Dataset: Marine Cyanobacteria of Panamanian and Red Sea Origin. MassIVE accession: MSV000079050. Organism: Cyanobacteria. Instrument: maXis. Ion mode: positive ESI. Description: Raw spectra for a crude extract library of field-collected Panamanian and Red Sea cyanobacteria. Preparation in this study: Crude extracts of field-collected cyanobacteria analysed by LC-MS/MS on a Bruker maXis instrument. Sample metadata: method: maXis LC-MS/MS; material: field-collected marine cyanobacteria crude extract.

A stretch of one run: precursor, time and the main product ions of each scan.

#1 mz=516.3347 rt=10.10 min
109.1042;4 | 166.0631;5 | 175.1111;7 | 176.1227;5 | 202.1213;6 | 220.1295;7 | 221.1187;5 | 230.1158;7 | 239.2364;17 | 240.2397;12 | 248.1255;13 | 257.2480;14 | 266.1397;6 | 301.2266;9 | 303.1965;4 | 344.1770;8 | 395.2631;4 | 404.2022;11 | 456.3168;8 | 513.4717;6 | 514.4370;5 | 516.3306;100

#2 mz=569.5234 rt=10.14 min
105.0685;9 | 176.1506;7 | 177.1162;5 | 257.2487;5 | 313.2733;100 | 314.2785;19 | 315.2680;5 | 507.4258;6 | 551.5014;42 | 552.5029;12 | 553.5016;7 | 554.5198;10 | 560.9548;6 | 566.5034;15 | 567.3142;4 | 567.4629;6 | 567.5013;11

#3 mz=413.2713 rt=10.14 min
119.0851;5 | 177.1679;6 | 189.0345;6 | 301.1424;13 | 302.1456;7 | 313.2120;5 | 333.1801;6 | 380.4111;6 | 394.7563;6 | 411.3070;18 | 413.2664;100

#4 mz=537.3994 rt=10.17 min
157.1239;7 | 207.0994;7 | 227.1175;7 | 299.0612;7 | 369.2097;6 | 371.0989;5 | 519.3897;7 | 534.3425;6 | 534.4278;7 | 535.2743;10 | 535.3388;10 | 535.3897;5 | 537.3934;100

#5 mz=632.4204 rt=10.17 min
133.1045;39 | 251.0925;38 | 313.2012;24 | 348.1362;26 | 349.1455;24 | 351.1091;26 | 360.1938;24 | 403.2081;30 | 460.2618;33 | 463.2286;36 | 500.2122;25 | 520.2930;46 | 548.2438;59 | 549.3044;22 | 575.3528;29 | 576.3615;22 | 629.4086;25 | 629.5037;27 | 630.4101;38 | 630.4568;31 | 630.5248;37 | 632.4127;100

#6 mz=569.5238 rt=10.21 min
123.1149;8 | 159.0854;4 | 201.1863;5 | 214.1329;5 | 227.2074;5 | 239.2328;6 | 280.2111;5 | 286.0674;6 | 313.2732;100 | 314.2772;16 | 399.2482;5 | 508.2490;5 | 551.5018;26 | 552.4974;17 | 553.5136;7 | 566.4375;6 | 566.4934;14 | 566.7724;4 | 567.3282;6 | 567.4680;4 | 567.7696;5 | 569.5292;7

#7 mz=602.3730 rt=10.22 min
173.1276;8 | 218.1562;9 | 228.1365;21 | 246.1497;39 | 247.1514;17 | 248.1615;9 | 256.1320;9 | 274.1407;25 | 292.1519;29 | 301.1835;8 | 325.2321;8 | 407.4174;10 | 430.2204;14 | 482.3223;12 | 486.2773;8 | 490.2304;9 | 542.3455;26 | 543.3448;14 | 599.5215;9 | 600.4112;8 | 600.4886;25 | 602.3654;100

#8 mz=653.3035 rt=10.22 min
331.1834;8 | 479.2389;19 | 480.2425;15 | 481.2670;8 | 492.2517;9 | 493.2544;11 | 494.2584;8 | 523.2349;8 | 537.2559;10 | 538.2564;17 | 539.2527;10 | 547.2272;11 | 551.2652;16 | 552.2691;52 | 553.2745;16 | 554.2791;8 | 565.2383;8 | 579.2600;14 | 595.1708;8 | 650.4690;12 | 651.4656;11 | 653.2946;100

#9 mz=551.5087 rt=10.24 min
95.0506;7 | 152.0548;8 | 161.0949;7 | 179.0681;9 | 332.2240;8 | 420.2254;10 | 433.1947;10 | 461.2003;16 | 463.2052;8 | 476.2203;16 | 477.2281;26 | 488.2121;10 | 489.2219;10 | 493.2630;11 | 503.2446;12 | 504.2460;9 | 505.2625;8 | 521.2534;10 | 522.2599;10 | 549.2509;100 | 549.3415;30 | 549.4337;11

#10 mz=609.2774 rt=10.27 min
134.0914;3 | 246.1236;3 | 269.1006;5 | 308.1478;4 | 463.2101;8 | 464.2109;4 | 477.2271;11 | 479.2364;3 | 503.2249;4 | 521.2344;4 | 533.2441;3 | 535.2252;5 | 536.2353;4 | 550.2567;47 | 551.2567;27 | 552.2646;10 | 589.4836;4 | 590.5790;5 | 607.2911;11 | 607.4657;4 | 607.5042;4 | 609.2692;100

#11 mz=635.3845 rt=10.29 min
349.2718;5 | 360.1925;6 | 460.7970;5 | 463.2300;7 | 465.2229;19 | 466.2236;6 | 479.2476;7 | 480.2516;8 | 503.2461;8 | 521.2536;10 | 537.2510;7 | 547.2312;12 | 549.2493;7 | 563.2279;5 | 565.2428;100 | 566.2477;14 | 580.2704;9 | 607.2522;5 | 632.4092;7 | 632.4884;7 | 633.4229;6 | 635.3826;19

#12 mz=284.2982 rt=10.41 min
167.1484;7 | 247.1520;7 | 265.2460;5 | 284.2957;100

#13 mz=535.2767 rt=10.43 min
119.0861;8 | 137.0558;8 | 206.1222;7 | 236.1245;11 | 301.2196;22 | 433.2440;7 | 435.2521;28 | 447.2122;22 | 448.2173;9 | 449.2273;10 | 461.2417;8 | 464.2867;7 | 506.2263;8 | 507.2275;13 | 507.2793;13 | 508.2726;8 | 520.2510;9 | 533.2435;8 | 533.3965;7 | 533.4611;10 | 533.4974;13 | 535.2733;100

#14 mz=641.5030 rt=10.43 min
119.0870;7 | 273.2181;9 | 285.1313;5 | 293.2096;8 | 341.2244;9 | 368.3368;8 | 543.4553;5 | 584.4120;9 | 595.3622;9 | 612.4282;7 | 616.2831;8 | 639.2796;6 | 639.4091;11 | 639.5239;9 | 641.4946;100

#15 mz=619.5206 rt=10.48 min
109.1000;8 | 125.1323;7 | 138.1347;7 | 141.0575;12 | 159.0681;12 | 177.0744;8 | 181.1966;9 | 251.2759;9 | 263.2774;8 | 330.2780;10 | 389.4152;23 | 390.4160;13 | 407.4258;100 | 408.4283;36 | 409.4346;9 | 425.4333;28 | 426.4392;13 | 443.4467;86 | 444.4469;34 | 602.5855;7 | 616.4990;7 | 617.4600;57

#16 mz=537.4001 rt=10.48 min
114.0255;8 | 188.1003;8 | 194.1240;7 | 236.1313;5 | 254.1447;7 | 266.1337;6 | 299.7498;7 | 433.2081;5 | 435.2534;6 | 449.2238;7 | 471.2412;6 | 506.2370;6 | 507.2825;8 | 513.8696;8 | 534.4407;5 | 535.2672;52 | 535.3194;12 | 535.3864;7 | 537.3942;100

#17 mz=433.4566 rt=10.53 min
293.2921;10 | 331.1627;11 | 357.1380;5 | 361.1532;7 | 363.3711;24 | 364.3662;7 | 430.3393;7 | 431.2014;6 | 433.4510;100

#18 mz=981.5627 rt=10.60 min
97.1017;6 | 133.0276;6 | 145.0535;5 | 149.0939;6 | 172.1220;6 | 333.2495;8 | 334.2419;4 | 347.0938;6 | 405.1354;7 | 465.3362;4 | 538.3969;4 | 573.7635;6 | 636.4595;4 | 679.3262;5 | 680.3308;8 | 705.3419;10 | 819.4266;6 | 819.5029;5 | 857.8352;4 | 979.5992;6 | 979.7284;4 | 981.5540;100

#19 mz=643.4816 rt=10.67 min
157.0890;7 | 158.1228;6 | 258.1276;8 | 310.2662;8 | 313.1524;8 | 352.3636;9 | 356.2921;8 | 360.1328;13 | 362.1916;10 | 374.2296;8 | 376.1596;7 | 385.3235;10 | 398.2903;5 | 414.3471;8 | 472.2595;8 | 584.3901;6 | 628.5959;9 | 640.4170;6 | 641.4207;8 | 641.5023;16 | 641.5511;8 | 643.4751;100

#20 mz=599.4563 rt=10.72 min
103.0618;6 | 105.0708;5 | 145.0910;6 | 165.1746;6 | 313.2803;10 | 314.2751;14 | 339.2862;10 | 340.2961;9 | 342.3047;7 | 385.2595;7 | 495.0999;7 | 496.1608;7 | 524.1431;6 | 578.5223;8 | 579.5441;5 | 584.4506;7 | 596.1761;9 | 596.5667;9 | 596.6333;6 | 597.1783;13 | 597.4850;9 | 599.4493;100

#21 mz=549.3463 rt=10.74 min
151.0816;9 | 161.0600;10 | 179.0710;4 | 185.0845;7 | 186.0804;4 | 197.0918;10 | 207.0637;8 | 225.0800;9 | 226.0769;8 | 227.1717;5 | 321.1339;8 | 326.1216;4 | 328.0978;5 | 437.2112;9 | 490.3265;6 | 509.2560;5 | 534.5181;6 | 546.4512;7 | 547.3720;5 | 547.4629;8 | 549.3401;100

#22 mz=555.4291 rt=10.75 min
154.0826;8 | 193.0779;10 | 206.0620;8 | 223.0975;6 | 251.0932;9 | 279.1229;23 | 301.1805;5 | 305.1715;6 | 335.1877;6 | 412.3905;11 | 413.2639;6 | 445.1862;9 | 540.3917;5 | 551.8550;5 | 552.3499;5 | 552.4962;6 | 553.2664;6 | 553.3697;6 | 553.4598;6 | 553.4919;7 | 555.4236;100

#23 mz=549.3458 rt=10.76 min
115.0430;4 | 117.8544;4 | 133.0669;7 | 161.0574;12 | 171.1137;6 | 179.0718;14 | 185.0803;8 | 189.0564;7 | 207.0643;15 | 208.0694;5 | 225.0762;32 | 226.0765;8 | 304.8330;5 | 380.2060;6 | 433.2526;5 | 451.2709;5 | 489.3167;17 | 490.3162;6 | 493.3454;5 | 546.4661;6 | 547.3668;7 | 549.3405;100

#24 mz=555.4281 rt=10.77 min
161.0996;12 | 171.1007;8 | 200.1077;8 | 250.1594;8 | 251.0904;11 | 252.0977;11 | 277.1937;10 | 279.1240;20 | 280.1262;19 | 292.1656;8 | 295.2393;8 | 297.1252;9 | 404.2691;9 | 445.1821;10 | 524.3143;9 | 531.3232;9 | 552.3679;10 | 552.4523;13 | 552.5056;16 | 553.4078;9 | 553.4599;14 | 555.4239;100

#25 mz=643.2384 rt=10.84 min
356.2950;15 | 373.3211;11 | 485.2247;9 | 519.1938;17 | 520.1693;11 | 520.2028;14 | 533.1674;10 | 538.2074;11 | 539.2035;9 | 549.2036;11 | 557.2082;13 | 565.2012;14 | 575.1792;10 | 583.2110;9 | 584.2180;23 | 593.1943;26 | 594.1985;18 | 595.1972;10 | 625.2224;31 | 626.2209;14 | 627.2193;14 | 643.2322;100

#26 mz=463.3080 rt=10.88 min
147.1055;8 | 150.0289;8 | 183.0707;6 | 228.1890;8 | 362.1562;8 | 391.4068;8 | 392.4111;8 | 427.3459;11 | 449.2027;9 | 461.2791;11 | 461.3313;6 | 461.4794;15 | 463.3042;100

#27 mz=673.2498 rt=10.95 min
458.2114;16 | 499.1899;17 | 513.2053;19 | 514.2134;14 | 515.2040;14 | 539.2102;7 | 545.2166;21 | 546.2226;7 | 550.2580;11 | 571.2147;23 | 572.2130;9 | 573.2089;9 | 577.2474;16 | 581.1923;13 | 583.1908;9 | 585.2277;14 | 586.2350;46 | 587.2313;17 | 588.2321;18 | 589.2306;11 | 671.5443;33 | 673.2430;100

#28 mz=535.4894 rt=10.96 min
177.1469;56 | 227.2348;54 | 262.2424;53 | 277.2665;55 | 280.2654;41 | 281.2614;91 | 307.1290;67 | 526.9862;56 | 532.4901;50 | 532.8838;36 | 533.3934;70 | 533.4946;72 | 535.4929;100

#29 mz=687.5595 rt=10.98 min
96.0433;18 | 123.1174;9 | 126.0552;20 | 144.0653;100 | 237.2221;11 | 254.2478;9 | 320.2593;22 | 321.2631;16 | 332.2545;12 | 338.2654;15 | 350.2722;38 | 351.2745;12 | 367.3015;7 | 380.2822;16 | 398.2890;11 | 461.4736;11 | 515.4972;12 | 528.5007;7 | 669.5423;45 | 670.5457;39 | 671.5500;12 | 687.5533;45

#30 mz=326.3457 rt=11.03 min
102.0900;4 | 144.1379;5 | 177.1639;5 | 237.2296;5 | 256.2636;66 | 257.2669;24 | 258.2687;5 | 307.3041;4 | 324.2626;4 | 324.3175;6 | 326.3428;100

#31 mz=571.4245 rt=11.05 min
163.0762;11 | 181.0527;10 | 192.1866;7 | 208.0626;11 | 253.0727;22 | 311.2998;8 | 313.2725;18 | 320.2263;10 | 345.6840;7 | 368.3146;14 | 369.3141;8 | 495.3547;9 | 551.4973;10 | 552.5128;10 | 560.3328;7 | 568.4430;8 | 568.5193;9 | 569.3386;12 | 569.3870;7 | 569.4360;22 | 569.4999;9 | 571.4180;100

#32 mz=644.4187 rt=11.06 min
154.0507;13 | 207.1379;13 | 229.1207;17 | 234.1486;16 | 246.1456;15 | 256.1303;18 | 262.1454;18 | 274.1470;18 | 280.1591;31 | 302.1340;15 | 320.1529;19 | 362.1577;13 | 387.3380;18 | 472.2611;16 | 474.2933;13 | 529.3676;12 | 584.3849;22 | 586.4033;20 | 613.4868;13 | 642.4000;18 | 642.4867;13 | 644.4114;100

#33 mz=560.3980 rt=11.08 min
149.0625;19 | 151.0745;23 | 179.0708;38 | 197.0803;51 | 236.1293;12 | 236.2397;10 | 237.2389;14 | 257.1053;29 | 276.1155;12 | 313.2763;15 | 369.2302;14 | 390.2760;15 | 392.2083;10 | 449.2756;12 | 451.2151;13 | 451.2408;15 | 557.4197;12 | 557.4910;11 | 558.3766;26 | 558.4787;23 | 558.5272;11 | 560.3938;100

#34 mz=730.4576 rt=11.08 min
233.1601;8 | 255.1425;10 | 260.1717;13 | 272.1656;8 | 288.1583;9 | 300.1581;8 | 306.1689;25 | 318.1705;14 | 328.1503;9 | 346.1665;17 | 500.2999;12 | 559.3353;8 | 610.4066;13 | 612.4205;8 | 670.4312;18 | 671.4403;14 | 672.4381;11 | 686.4329;8 | 713.4679;8 | 727.5316;17 | 728.5370;18 | 730.4529;100

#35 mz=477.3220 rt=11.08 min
154.0630;6 | 193.0507;4 | 194.1269;5 | 474.4870;6 | 475.3174;4 | 475.4183;4 | 475.4965;11 | 477.3210;100

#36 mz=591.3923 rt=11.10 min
121.1020;6 | 143.0857;6 | 149.1289;6 | 250.2520;9 | 251.2550;6 | 252.2671;9 | 265.0451;6 | 312.2766;5 | 313.2722;17 | 332.2292;8 | 334.2351;19 | 339.2954;6 | 349.1236;8 | 353.2531;7 | 479.2589;6 | 570.4324;8 | 572.4381;10 | 574.4510;9 | 577.5229;7 | 589.4359;10 | 589.5316;8 | 591.3909;100

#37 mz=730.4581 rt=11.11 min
254.1500;15 | 260.1640;13 | 284.1624;10 | 300.1612;28 | 306.1685;17 | 328.1507;13 | 346.1695;11 | 348.1649;8 | 442.2035;9 | 477.3152;9 | 495.3435;10 | 538.3341;8 | 558.3033;15 | 610.3983;9 | 612.4333;11 | 670.4282;16 | 671.4255;12 | 672.4452;14 | 673.4377;8 | 675.4940;11 | 727.5413;12 | 730.4474;100

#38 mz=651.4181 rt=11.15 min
133.0987;12 | 205.0856;11 | 223.0947;34 | 238.1362;12 | 241.1078;12 | 284.1483;10 | 297.0925;22 | 322.2774;11 | 353.1621;10 | 359.3138;11 | 410.2109;12 | 568.4364;19 | 590.4006;13 | 629.6053;11 | 647.5787;12 | 647.6135;15 | 648.4328;14 | 648.5099;16 | 648.5894;20 | 649.2712;11 | 649.3915;100 | 651.4175;34

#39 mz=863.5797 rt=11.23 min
153.0560;7 | 171.0650;6 | 172.1376;3 | 312.2913;4 | 365.1900;5 | 412.3463;4 | 413.2717;3 | 417.2932;4 | 472.3366;3 | 477.3178;100 | 478.3226;23 | 479.3286;6 | 479.3891;3 | 560.3926;6 | 823.8556;3 | 831.5800;3 | 859.5234;3 | 859.5682;6 | 860.5682;3 | 860.6349;4 | 861.5850;4 | 861.6498;5

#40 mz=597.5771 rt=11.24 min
95.0858;22 | 163.1426;10 | 189.1631;12 | 191.1802;11 | 217.1988;11 | 236.2334;9 | 308.2947;76 | 309.3002;20 | 310.2974;8 | 311.3001;9 | 325.3194;57 | 326.3198;14 | 337.3235;18 | 338.1637;9 | 339.2855;14 | 394.3260;9 | 454.4367;8 | 577.5571;9 | 580.4053;11 | 595.5158;11 | 595.5643;10 | 597.5748;100

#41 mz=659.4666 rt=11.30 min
131.0916;45 | 180.0703;45 | 183.1121;40 | 223.1415;66 | 269.1504;100 | 270.1526;55 | 333.1381;85 | 334.1329;55 | 335.2693;56 | 353.2114;61 | 383.2866;46 | 417.1900;70 | 417.2736;55 | 418.2778;81 | 443.3222;56 | 450.2904;44 | 487.3084;49 | 599.4304;54 | 600.4464;59 | 644.4709;44 | 657.4543;61 | 657.5338;88

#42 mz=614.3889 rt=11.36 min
105.0334;14 | 140.1062;21 | 149.0236;26 | 187.0616;15 | 235.0238;18 | 249.0440;44 | 257.0115;30 | 263.0585;20 | 293.0822;17 | 300.9987;19 | 302.9978;14 | 319.0103;28 | 321.0074;17 | 326.9841;20 | 337.0183;29 | 344.9909;45 | 360.1934;15 | 372.1857;15 | 457.1118;17 | 458.1207;16 | 611.5458;18 | 614.3848;100

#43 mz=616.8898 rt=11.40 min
105.0333;20 | 249.0419;18 | 262.2519;15 | 263.0601;14 | 302.9888;13 | 316.1242;13 | 319.0129;22 | 321.0063;12 | 326.9777;14 | 337.0229;13 | 344.9924;22 | 372.1914;16 | 372.6851;21 | 373.1838;13 | 457.1129;25 | 569.2435;13 | 570.2416;15 | 602.5981;20 | 614.3837;87 | 614.8842;100 | 615.3854;65 | 616.8837;15

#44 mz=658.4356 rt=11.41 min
200.1425;13 | 212.1156;7 | 219.1370;11 | 228.1388;10 | 229.1215;8 | 246.1546;17 | 247.1301;13 | 247.1517;8 | 256.1328;9 | 274.1449;19 | 292.1545;13 | 293.1687;8 | 310.1588;9 | 486.2857;21 | 538.3815;12 | 539.3962;8 | 540.3849;7 | 546.3043;13 | 598.4032;14 | 599.4016;15 | 643.5781;7 | 658.4316;100

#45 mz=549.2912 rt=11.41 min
157.0844;6 | 220.1342;7 | 248.1251;11 | 260.2174;5 | 266.1378;23 | 433.1955;5 | 434.2356;7 | 435.2569;10 | 436.2603;8 | 447.2199;10 | 448.2242;6 | 461.2339;6 | 489.2730;5 | 507.2743;6 | 520.2487;8 | 521.2930;17 | 523.2948;5 | 528.4409;5 | 546.5020;6 | 546.5504;5 | 547.5074;7 | 549.2864;100

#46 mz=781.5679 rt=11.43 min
146.1195;1 | 171.0065;2 | 189.0164;3 | 279.1588;2 | 280.1608;1 | 301.1431;12 | 302.1441;2 | 391.2830;78 | 392.2859;16 | 393.2900;3 | 413.2673;100 | 414.2708;19 | 415.2738;4

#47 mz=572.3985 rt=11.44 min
174.1267;3 | 175.1108;4 | 202.1230;11 | 203.1254;3 | 220.1331;3 | 231.1263;3 | 236.2401;5 | 248.1269;7 | 249.1307;3 | 288.1210;8 | 400.2444;11 | 401.2487;2 | 460.2636;5 | 461.2754;3 | 512.3734;5 | 513.4141;3 | 558.4213;6 | 569.3108;3 | 570.4808;3 | 570.4976;3 | 570.5465;3 | 572.3928;100

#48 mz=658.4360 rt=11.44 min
150.1274;2 | 201.1337;2 | 205.0898;3 | 219.1399;3 | 228.1414;8 | 229.1338;2 | 246.1508;12 | 256.1314;3 | 274.1443;8 | 292.1552;10 | 293.1583;4 | 310.1673;3 | 314.1409;3 | 374.1574;3 | 426.2591;7 | 486.2811;10 | 487.2813;6 | 538.3864;3 | 546.3026;8 | 598.4094;9 | 599.4142;3 | 658.4307;100

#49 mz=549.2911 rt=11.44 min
174.1282;10 | 175.1127;8 | 193.1307;6 | 202.1212;19 | 220.1331;8 | 221.1396;9 | 230.1195;10 | 248.1283;44 | 249.1441;8 | 266.1392;45 | 378.2634;13 | 433.2039;10 | 434.2621;6 | 435.2569;12 | 447.2161;11 | 520.2435;9 | 521.2936;17 | 522.2946;11 | 534.2647;7 | 546.4909;8 | 547.5010;8 | 549.2863;100

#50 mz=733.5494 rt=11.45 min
145.0696;6 | 253.0699;6 | 271.0912;5 | 292.1546;9 | 293.1687;11 | 310.2578;4 | 314.1391;4 | 338.2697;6 | 352.1781;4 | 423.3758;8 | 464.3000;6 | 495.3399;5 | 570.5165;6 | 634.4368;5 | 675.4855;4 | 685.3965;4 | 714.5565;5 | 730.5283;5 | 730.5865;7 | 731.4800;15 | 731.6004;5 | 733.5448;100

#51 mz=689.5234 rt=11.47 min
144.0797;8 | 230.2018;5 | 253.8471;5 | 298.2646;5 | 390.2238;7 | 421.2383;3 | 491.3290;5 | 580.4238;5 | 633.4219;3 | 647.3633;3 | 685.5535;3 | 686.4631;5 | 686.5164;6 | 686.6102;7 | 687.3531;4 | 687.4686;21 | 687.5624;7 | 689.5154;100

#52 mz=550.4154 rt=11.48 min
147.1164;9 | 157.0999;8 | 174.1274;14 | 175.1120;27 | 193.1265;7 | 197.1288;12 | 202.1233;26 | 203.1249;9 | 221.1205;8 | 230.1189;9 | 243.1360;7 | 248.1287;77 | 249.1324;27 | 266.1387;100 | 267.1405;15 | 284.1640;7 | 355.2605;10 | 378.2653;29 | 379.2717;7 | 440.3134;7 | 547.5005;6 | 548.5182;7

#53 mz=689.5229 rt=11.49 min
117.0915;3 | 129.1035;4 | 146.1183;5 | 206.1422;5 | 215.1503;5 | 338.3480;3 | 352.3533;5 | 354.3594;4 | 357.2645;5 | 573.4183;3 | 611.5064;3 | 653.1891;3 | 654.4303;4 | 671.6198;4 | 682.2676;5 | 685.5684;5 | 685.6510;4 | 686.3599;4 | 686.4706;5 | 687.1531;3 | 687.4711;14 | 689.5167;100

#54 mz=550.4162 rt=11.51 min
138.8919;7 | 158.0954;9 | 165.0931;11 | 174.1303;8 | 175.1112;30 | 202.1219;28 | 220.1332;28 | 221.1138;13 | 225.1220;25 | 230.1171;17 | 243.1351;13 | 248.1280;86 | 249.1313;17 | 266.1383;100 | 267.1418;27 | 337.2534;23 | 355.2610;19 | 378.2617;20 | 379.2706;16 | 380.2756;12 | 439.3338;16 | 547.4879;10

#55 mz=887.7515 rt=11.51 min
175.1155;5 | 202.1218;17 | 203.1266;5 | 220.1362;11 | 230.1158;5 | 248.1289;70 | 249.1301;6 | 266.1384;100 | 267.1420;19 | 268.1464;8 | 378.2634;34 | 379.2714;17 | 380.2637;5 | 490.3895;37 | 491.3964;13 | 550.4074;15 | 557.4129;5 | 567.3116;4 | 573.3917;6 | 612.2996;5 | 719.3890;4 | 885.6512;6

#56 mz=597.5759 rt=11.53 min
105.0691;8 | 189.1602;9 | 190.1681;9 | 191.1807;11 | 308.2963;27 | 309.2967;11 | 310.3027;9 | 311.2964;9 | 322.2667;11 | 325.3199;24 | 326.3340;16 | 337.3206;13 | 338.3229;11 | 496.4688;9 | 579.4813;22 | 580.4024;8 | 594.4620;24 | 594.5063;10 | 594.6371;9 | 595.4026;11 | 595.4740;18 | 597.5687;100

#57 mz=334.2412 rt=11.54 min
100.0759;27 | 107.0829;12 | 109.1025;18 | 111.0790;23 | 135.1143;15 | 142.1221;13 | 156.1384;13 | 177.1597;16 | 198.1858;13 | 207.2083;14 | 212.1286;15 | 224.1259;14 | 226.2119;14 | 240.2410;21 | 240.2661;16 | 254.2488;35 | 303.3050;48 | 321.3151;100 | 332.3287;67

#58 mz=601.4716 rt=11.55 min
105.0717;5 | 217.1249;6 | 250.2541;10 | 258.1523;5 | 261.1390;5 | 276.1633;7 | 310.3091;7 | 327.3240;5 | 491.1515;8 | 502.4675;6 | 581.4227;6 | 582.4067;6 | 584.4318;19 | 585.4406;5 | 586.4471;12 | 587.4113;6 | 587.4454;11 | 598.5238;14 | 598.5732;23 | 599.4162;54 | 599.5416;8 | 601.4669;100

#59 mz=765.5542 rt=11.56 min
142.0648;8 | 146.1207;9 | 151.0222;7 | 167.0666;7 | 200.1134;7 | 214.0898;7 | 237.1117;14 | 242.1284;7 | 259.0926;7 | 283.1257;21 | 284.1317;7 | 305.0982;16 | 418.2722;7 | 442.0787;7 | 645.4314;7 | 703.4314;9 | 707.4568;10 | 729.5852;7 | 762.5850;16 | 763.4873;21 | 763.7626;7 | 765.5430;100

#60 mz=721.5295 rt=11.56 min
105.0684;11 | 146.1199;13 | 147.1164;6 | 186.0862;7 | 209.1312;7 | 313.1341;6 | 315.2042;6 | 385.3344;7 | 413.2636;6 | 542.4935;6 | 546.4904;6 | 593.4785;6 | 607.3473;9 | 641.4934;8 | 706.5508;7 | 717.5588;9 | 718.5850;8 | 718.6259;9 | 719.4855;9 | 719.5533;7 | 719.6078;14 | 721.5221;100

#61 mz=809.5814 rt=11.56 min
146.1190;9 | 253.0681;8 | 265.2690;8 | 292.2467;8 | 320.9438;8 | 405.2458;6 | 474.2760;6 | 504.2524;5 | 531.1356;8 | 609.5193;5 | 639.9228;8 | 727.5358;6 | 750.5294;5 | 793.6020;7 | 805.4951;6 | 805.6055;8 | 806.5884;9 | 807.4985;12 | 807.5826;12 | 809.5740;100

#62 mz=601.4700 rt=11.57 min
95.0869;4 | 123.1156;4 | 124.0093;4 | 250.2531;5 | 262.2506;6 | 276.1586;6 | 308.2947;5 | 309.2965;8 | 310.3087;5 | 325.3172;4 | 332.2268;8 | 343.2130;6 | 397.2882;5 | 584.4338;7 | 586.4465;5 | 598.5058;8 | 598.5762;8 | 599.2740;4 | 599.4160;17 | 599.5094;6 | 599.5447;8 | 601.4654;100

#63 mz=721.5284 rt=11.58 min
155.1076;4 | 159.0695;5 | 367.2415;5 | 413.2718;3 | 429.7871;5 | 463.3741;5 | 467.3159;4 | 551.3654;4 | 663.4911;3 | 708.5330;5 | 708.6177;3 | 717.5659;7 | 718.5934;5 | 719.4338;5 | 719.4764;11 | 719.6011;8 | 721.5211;100
